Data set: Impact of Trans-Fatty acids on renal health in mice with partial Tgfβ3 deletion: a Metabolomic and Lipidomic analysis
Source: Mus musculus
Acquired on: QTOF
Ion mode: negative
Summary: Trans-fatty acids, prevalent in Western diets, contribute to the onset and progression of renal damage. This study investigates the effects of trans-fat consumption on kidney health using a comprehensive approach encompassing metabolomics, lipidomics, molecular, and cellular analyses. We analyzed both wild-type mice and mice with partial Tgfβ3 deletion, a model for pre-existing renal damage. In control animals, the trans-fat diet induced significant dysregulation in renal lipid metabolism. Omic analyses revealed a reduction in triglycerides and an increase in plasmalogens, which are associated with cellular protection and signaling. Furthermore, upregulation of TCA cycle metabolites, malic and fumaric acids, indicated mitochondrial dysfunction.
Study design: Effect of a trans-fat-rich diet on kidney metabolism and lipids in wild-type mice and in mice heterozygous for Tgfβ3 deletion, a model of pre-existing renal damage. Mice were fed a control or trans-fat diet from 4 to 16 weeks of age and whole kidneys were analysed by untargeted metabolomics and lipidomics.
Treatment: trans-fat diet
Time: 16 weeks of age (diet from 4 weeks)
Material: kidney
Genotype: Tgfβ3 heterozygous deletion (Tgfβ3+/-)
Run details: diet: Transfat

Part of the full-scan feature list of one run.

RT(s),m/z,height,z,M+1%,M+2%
905,909.548,1.7e4,1,51,-
906,872.563,1.6e4,1,49,-
906,869.555,5.4e3,-,-,-
907,804.578,2.5e5,1,43,11
908,862.554,6.5e3,1,31,15
909,940.549,4.5e3,1,50,-
911,861.558,1.3e4,-,-,-
912,224.029,8.0e3,-,-,-
914,885.552,2.0e5,1,48,13
914,953.535,8.6e3,1,56,22
914,801.611,4.7e3,-,-,-
914,784.511,4.6e3,-,-,-
917,808.513,2.8e4,-,-,-
920,812.581,3.1e4,1,47,-
920,809.516,1.3e4,-,-,-
921,772.530,2.1e5,1,45,12
921,908.503,5.6e3,-,-,-
922,840.516,1.7e4,1,50,16
922,788.580,1.6e4,-,-,-
925,860.580,1.2e4,-,-,-
927,789.584,7.3e3,-,-,-
928,790.540,7.6e4,1,45,-
928,858.526,6.6e3,1,54,-
929,724.528,1.3e4,1,46,15
929,884.504,3.9e3,-,-,-
930,748.530,1.6e5,1,43,11
930,816.515,1.2e4,1,49,18
932,862.597,6.0e4,1,48,-
933,930.582,4.6e3,1,60,24
933,760.517,3.7e3,1,51,-
934,742.540,8.5e4,1,43,11
935,223.028,4.0e4,-,-,-
936,239.060,1.1e4,1,23,-
938,834.527,6.4e4,1,44,-
938,902.513,1.5e4,1,49,-
938,912.466,8.7e3,1,45,27
938,225.026,5.1e3,-,-,-
939,766.542,8.3e5,1,46,10
939,911.462,8.6e3,-,-,-
939,91.022,6.3e3,-,-,-
941,878.591,2.9e4,1,53,-
941,896.497,4.6e3,1,88,-
941,980.454,3.3e3,1,49,35
942,970.500,4.6e3,1,52,-
952,830.593,1.4e5,1,45,12
952,854.593,1.3e5,-,-,-
952,764.581,1.8e4,1,42,-
953,966.564,3.4e3,1,51,-
954,922.578,1.0e4,1,51,-
954,898.578,9.6e3,1,50,22
954,1014.708,3.5e3,1,70,25
955,855.595,6.4e4,1,28,-
956,814.595,5.0e3,-,-,-
959,887.564,2.1e4,1,51,-
962,700.529,2.7e4,1,43,15
966,860.589,8.4e3,-,-,-
966,816.655,4.4e3,1,45,14
967,906.582,4.4e3,-,-,-
968,976.131,3.7e3,-,-,-
971,900.497,3.6e3,-,-,-
972,838.596,4.3e4,1,48,-
974,810.530,1.0e5,1,43,-
974,832.510,1.0e4,1,50,-
976,753.474,4.3e3,-,-,-
976,911.562,3.5e3,1,71,24
977,812.538,1.2e4,-,-,-
978,786.529,1.4e4,1,48,-
979,772.398,3.9e3,1,48,50
983,886.606,7.0e3,1,70,-
985,910.519,4.4e3,-,-,-
986,774.546,1.3e5,1,45,12
986,803.628,1.4e4,1,51,17
986,842.532,1.2e4,1,49,-
987,792.557,2.1e4,1,47,18
988,1175.775,4.7e3,1,75,34
989,737.556,4.3e3,-,-,-
991,790.597,4.5e4,1,43,-
991,806.591,1.8e4,1,45,21
994,858.592,4.5e3,1,51,-
996,750.546,1.4e5,1,43,11
996,726.544,2.1e4,1,44,-
997,818.532,1.4e4,1,52,16
997,886.525,4.6e3,-,-,-
998,744.555,1.6e4,1,43,13
999,857.609,8.1e3,-,-,-
1001,728.553,3.4e3,-,-,-
1002,878.603,4.4e4,1,50,40
1006,788.385,3.9e3,-,-,-
1006,753.557,3.3e3,-,-,-
1007,840.607,6.3e3,-,-,-
1008,779.490,5.8e3,1,52,-
1009,798.413,6.2e3,1,52,-
1011,753.490,3.9e3,1,45,-
1015,794.568,8.8e3,1,48,16
1016,808.441,4.5e3,-,-,-
1026,864.612,1.8e4,1,54,-
1026,900.594,5.3e3,1,61,-
1027,832.608,5.5e4,1,48,14
1030,897.631,3.9e3,-,-,-
1031,829.644,3.2e4,1,51,-
1032,866.620,3.4e3,-,-,-
1034,1016.724,1.2e4,1,66,23
1034,828.656,4.1e3,-,-,-
1035,831.649,5.0e3,-,-,-
1036,904.617,4.5e3,-,-,-
1037,755.489,5.0e3,1,45,15
1037,764.385,4.5e3,-,-,-
1039,774.413,5.5e3,1,50,45
1041,777.562,7.6e3,-,-,-
1052,763.506,3.4e3,1,59,24
1053,664.588,2.0e4,1,42,11
1054,856.663,1.2e4,-,-,-
1054,373.954,3.8e3,-,-,-
1056,892.618,1.9e4,1,52,22
1056,858.621,3.3e3,-,-,-
1059,855.660,2.3e4,-,-,-
1060,728.559,7.3e3,1,48,-
1064,790.401,5.7e3,1,53,73
1066,800.429,7.6e3,1,46,47
1066,781.504,6.8e3,1,48,16
1067,755.505,3.9e3,-,-,-
1070,690.604,1.7e4,1,50,13
1071,810.455,7.2e3,1,48,23
1071,834.458,6.9e3,1,57,17
1071,820.478,3.7e3,1,53,19
1072,805.505,6.1e3,1,54,18
1072,779.502,5.0e3,1,51,-
1072,816.399,3.6e3,1,46,32
1073,1094.929,9.3e3,1,28,-
1073,824.429,7.9e3,1,53,43
1073,854.672,3.9e3,-,-,-
1076,888.623,1.5e4,1,53,23
1077,814.400,4.4e3,1,56,-
1081,875.688,3.3e3,1,46,-
1086,843.659,4.9e3,1,60,22
1086,1018.740,4.5e3,1,60,24
1090,458.002,3.7e3,-,-,-
1094,899.646,7.8e3,-,-,-
1096,788.544,1.1e4,1,54,-
1097,831.660,6.5e4,1,49,13
1097,900.649,3.9e3,-,-,-
1097,384.983,3.8e3,-,-,-
1099,678.604,3.7e3,1,66,-
1107,666.604,2.1e4,1,44,11
1108,906.634,1.7e4,1,56,25
1108,765.520,3.9e3,1,58,-
1119,383.982,1.3e4,-,-,-
1123,856.684,7.8e3,-,-,-
1133,857.676,5.4e4,-,-,-
1134,926.665,3.7e3,-,-,-
1135,890.638,8.9e3,1,50,21
1136,858.679,2.8e4,-,-,-
1138,925.662,7.0e3,-,-,-
1141,781.507,4.5e3,1,62,51
1142,692.620,4.5e4,1,44,12
1142,791.537,7.3e3,1,48,-
1142,682.591,4.1e3,1,51,39
1142,709.609,3.9e3,1,51,-
1149,680.620,5.8e3,1,46,-
1163,845.675,9.5e3,1,53,-
1171,373.954,5.1e3,-,-,-
1189,694.636,4.1e4,1,45,11
1189,684.606,3.6e3,1,49,38
1189,711.625,3.3e3,1,48,-
1190,793.551,5.9e3,1,54,17
1190,783.523,4.1e3,1,51,46
1209,859.691,3.0e4,1,54,17
1210,927.677,4.9e3,-,-,-
1221,180.974,4.3e3,-,-,-
1256,180.974,4.1e3,-,-,-
1272,100.934,2.7e4,-,-,-
1352,142.993,4.1e3,-,-,-
1359,194.989,6.3e3,-,-,-
1361,242.986,7.6e3,-,-,-
1362,244.985,3.8e3,-,-,-
1363,130.993,3.4e4,-,-,-
1364,292.983,8.1e3,-,-,-
1364,392.976,5.5e3,-,-,-
1365,118.993,4.3e3,-,-,-
1366,280.983,8.5e4,1,6,-
1366,444.972,5.1e3,-,-,-
1367,330.980,9.2e4,1,7,-
1367,380.977,8.9e4,1,8,-
1367,480.970,6.9e4,-,-,-
1367,644.959,2.8e4,-,-,-
1367,494.969,8.7e3,1,13,-
1367,342.980,6.6e3,-,-,-
1367,98.955,5.1e3,-,-,-
1367,144.992,4.0e3,-,-,-
1368,430.974,8.0e4,1,9,-
1368,530.967,5.8e4,1,11,-
1368,580.964,4.5e4,1,13,2
1368,594.963,2.1e4,-,-,-
1368,600.969,3.5e3,-,-,-
1369,544.966,1.5e4,1,13,-
1373,481.973,6.8e3,-,-,-
1374,230.986,6.2e4,1,6,-
1374,631.963,5.1e3,-,-,-
1376,180.989,2.8e4,-,-,-
1377,110.978,3.3e3,-,-,-
